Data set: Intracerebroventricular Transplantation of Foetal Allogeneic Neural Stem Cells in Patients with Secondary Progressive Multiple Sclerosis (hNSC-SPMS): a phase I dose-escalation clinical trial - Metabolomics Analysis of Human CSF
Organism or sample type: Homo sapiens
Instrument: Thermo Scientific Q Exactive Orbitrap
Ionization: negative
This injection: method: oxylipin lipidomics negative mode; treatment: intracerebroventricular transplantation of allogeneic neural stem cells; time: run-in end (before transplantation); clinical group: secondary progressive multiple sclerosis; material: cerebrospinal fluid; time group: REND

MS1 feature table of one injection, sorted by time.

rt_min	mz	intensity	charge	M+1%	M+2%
3.58	211.133	5.4e4	-	-	-
3.58	191.107	3.9e4	-	-	-
3.58	309.170	2.7e4	-	-	-
3.58	167.143	2.2e4	-	-	-
3.59	223.375	2.4e5	1	14	11
3.59	195.138	1.3e5	-	-	-
3.59	239.445	1.1e5	-	-	-
3.59	235.944	3.4e4	-	-	-
3.59	225.359	2.5e4	-	-	-
3.59	351.034	1.8e5	1	18	44
3.59	222.684	1.4e5	-	-	-
3.59	515.121	1.0e5	1	22	-
3.59	303.989	8.5e4	-	-	-
3.59	238.677	6.1e4	-	-	-
3.59	229.180	5.6e4	-	-	-
3.59	118.925	5.5e4	-	-	-
3.59	292.995	4.1e4	-	-	-
3.59	316.057	2.8e4	-	-	-
3.59	208.976	2.7e4	-	-	-
3.59	144.065	2.6e4	-	-	-
3.60	126.055	7.2e4	-	-	-
3.60	209.154	2.9e4	-	-	-
3.60	405.089	2.7e4	-	-	-
3.60	169.086	2.7e4	-	-	-
3.60	317.054	2.2e4	-	-	-
3.61	315.058	1.1e5	-	-	-
3.61	149.936	7.2e4	-	-	-
3.61	146.922	7.0e4	-	-	-
3.61	361.063	4.6e4	-	-	-
3.61	243.018	3.2e4	-	-	-
3.61	223.677	2.6e4	-	-	-
3.61	417.981	2.3e4	-	-	-
3.61	247.170	2.3e4	-	-	-
3.61	238.672	7.7e4	-	-	-
3.61	267.160	3.2e4	-	-	-
3.61	137.034	2.5e4	-	-	-
3.62	601.323	7.0e4	1	44	-
3.62	118.925	5.9e4	-	-	-
3.62	325.249	5.5e4	-	-	-
3.62	551.147	4.9e4	-	-	-
3.62	221.082	2.4e5	1	14	-
3.62	289.069	3.9e4	-	-	-
3.63	267.072	3.0e4	-	-	-
3.63	223.133	2.5e4	-	-	-
3.64	445.296	3.0e5	1	31	-
3.64	419.051	5.6e4	-	-	-
3.64	513.283	4.5e4	-	-	-
3.64	427.032	4.5e4	-	-	-
3.64	660.168	2.4e4	-	-	-
3.64	441.033	2.1e4	-	-	-
3.65	127.039	2.6e4	-	-	-
3.65	211.046	2.0e4	-	-	-
3.65	222.679	1.5e5	-	-	-
3.65	286.064	6.4e4	-	-	-
3.65	532.037	5.4e4	1	45	-
3.65	287.062	4.6e4	-	-	-
3.65	505.208	2.7e4	-	-	-
3.65	277.033	2.3e4	-	-	-
3.65	194.081	2.2e4	-	-	-
3.66	150.008	1.8e5	-	-	-
3.66	167.019	1.8e5	-	-	-
3.66	449.150	1.5e5	1	21	-
3.66	225.113	6.3e4	-	-	-
3.66	150.012	6.1e4	-	-	-
3.66	150.988	4.9e4	-	-	-
3.66	251.129	4.0e4	-	-	-
3.66	249.153	3.2e4	-	-	-
3.67	239.128	2.4e5	1	16	-
3.67	222.684	1.2e5	-	-	-
3.67	307.116	5.0e4	-	-	-
3.67	583.256	3.4e4	-	-	-
3.67	339.181	2.9e4	-	-	-
3.70	451.022	4.0e4	-	-	-
3.70	223.373	1.1e5	-	-	-
3.70	269.131	5.8e4	1	18	-
3.70	127.038	2.4e4	-	-	-
3.71	273.171	4.7e4	-	-	-
3.71	448.307	3.1e4	-	-	-
3.72	501.204	4.9e4	1	42	-
3.72	411.158	5.5e4	-	-	-
3.72	118.926	5.1e4	-	-	-
3.72	198.941	2.3e4	-	-	-
3.72	257.103	2.1e4	-	-	-
3.73	309.171	1.2e5	1	21	-
3.73	295.153	2.9e4	-	-	-
3.73	301.023	3.1e5	-	-	-
3.73	329.233	2.1e5	1	23	-
3.73	227.165	2.1e5	1	14	-
3.73	255.233	1.8e5	-	-	-
3.73	241.002	1.4e5	-	-	-
3.73	558.119	1.2e5	1	30	-
3.73	159.975	1.1e5	-	-	-
3.73	301.006	9.8e4	-	-	-
3.73	503.229	9.8e4	1	32	-
3.73	259.013	9.6e4	-	-	-
3.73	421.084	7.4e4	-	-	-
3.73	517.244	3.8e4	-	-	-
3.73	559.088	3.0e4	-	-	-
3.73	335.046	2.6e4	-	-	-
3.73	302.005	2.6e4	-	-	-
3.73	626.107	2.5e4	-	-	-
3.73	241.217	2.4e4	-	-	-
3.73	345.211	2.3e4	-	-	-
3.73	413.155	2.0e4	-	-	-
3.74	115.919	3.2e5	-	-	-
3.74	375.024	2.6e5	-	-	-
3.74	357.014	2.6e5	1	26	15
3.74	367.029	2.3e5	1	21	44
3.74	103.039	1.7e5	-	-	-
3.74	315.058	1.5e5	1	23	-
3.74	282.995	1.2e5	-	-	-
3.74	351.034	1.1e5	1	20	41
3.74	315.137	7.8e4	-	-	-
3.74	243.018	7.3e4	-	-	-
3.74	573.364	6.5e4	1	20	-
3.74	284.974	6.0e4	-	-	-
3.74	223.379	6.0e4	-	-	-
3.74	208.975	5.0e4	-	-	-
3.74	345.228	5.0e4	-	-	-
3.74	669.438	4.9e4	-	-	-
3.74	283.264	4.8e4	-	-	-
3.74	323.220	4.5e4	-	-	-
3.74	165.018	4.2e4	-	-	-
3.74	554.125	3.8e4	-	-	-
3.74	302.022	3.7e4	-	-	-
3.74	361.063	3.7e4	-	-	-
3.74	522.083	2.7e4	-	-	-
3.74	283.994	2.7e4	-	-	-
3.74	658.134	2.6e4	-	-	-
3.74	507.030	2.5e4	-	-	-
3.74	315.021	2.5e4	-	-	-
3.74	397.221	2.5e4	-	-	-
3.75	236.105	2.8e5	1	14	-
3.75	221.154	2.1e5	1	15	-
3.75	283.110	1.9e5	1	16	-
3.75	361.163	1.4e5	1	20	-
3.75	220.146	5.2e4	-	-	-
3.75	405.089	4.6e4	-	-	-
3.75	311.063	3.7e4	-	-	-
3.75	351.134	2.4e4	-	-	-
3.75	401.254	2.3e4	-	-	-
3.75	111.007	2.2e4	-	-	-
3.75	411.001	2.1e4	-	-	-
3.75	279.127	9.9e4	-	-	-
3.75	309.083	4.8e4	-	-	-
3.76	431.229	2.9e4	-	-	-
3.76	127.039	2.7e4	-	-	-
3.76	705.328	3.1e5	1	38	13
3.76	241.181	7.3e4	-	-	-
3.76	695.300	3.1e4	-	-	-
3.76	239.443	2.7e4	-	-	-
3.76	263.165	2.1e4	-	-	-
3.77	467.265	7.0e4	-	-	-
3.77	237.044	6.6e4	-	-	-
3.77	253.075	4.8e4	-	-	-
3.77	279.158	3.6e4	-	-	-
3.77	239.165	2.5e4	-	-	-
3.77	583.257	2.1e4	-	-	-
3.78	257.176	2.3e5	1	16	-
3.78	438.213	3.3e4	-	-	-
3.78	331.249	2.5e4	-	-	-
3.78	445.296	1.2e5	1	30	-
3.78	393.228	4.3e4	-	-	-
3.78	315.181	3.3e4	-	-	-
3.79	127.038	2.5e4	-	-	-
3.80	187.133	1.0e5	1	9	-
3.80	431.218	5.5e4	-	-	-
3.80	343.212	8.8e4	-	-	-
3.81	204.940	2.9e4	-	-	-
3.81	238.181	2.0e4	-	-	-
3.81	341.233	2.7e4	-	-	-
3.81	431.229	2.0e4	-	-	-
3.82	285.134	1.5e5	1	14	-
3.82	223.375	1.1e5	-	-	-
3.82	239.445	5.1e4	-	-	-
3.82	211.061	4.2e4	-	-	-
3.82	431.265	3.7e4	-	-	-
3.82	353.122	2.5e4	-	-	-
3.82	249.113	2.1e4	-	-	-
3.83	222.684	5.2e4	-	-	-
3.83	327.164	2.1e4	-	-	-
3.83	375.024	2.9e5	1	29	20
3.83	357.014	2.2e5	1	26	19
3.83	222.679	8.0e4	-	-	-
3.83	411.001	3.2e4	-	-	-
3.83	127.038	2.5e4	-	-	-
3.84	425.053	8.0e4	1	37	47
3.85	243.196	1.2e5	1	15	-
3.85	311.223	3.8e4	-	-	-
3.85	284.562	3.2e4	-	-	-
3.85	761.355	2.5e4	1	63	-
3.85	127.038	2.4e4	-	-	-
3.85	253.144	2.3e4	-	-	-
3.85	210.066	2.2e4	-	-	-
3.85	299.186	2.1e4	-	-	-
3.85	168.019	2.9e5	-	-	-
3.85	195.014	2.6e5	-	-	-
3.85	431.033	2.5e5	1	36	25
3.85	209.067	2.5e5	-	-	-
3.85	150.988	2.1e5	-	-	-
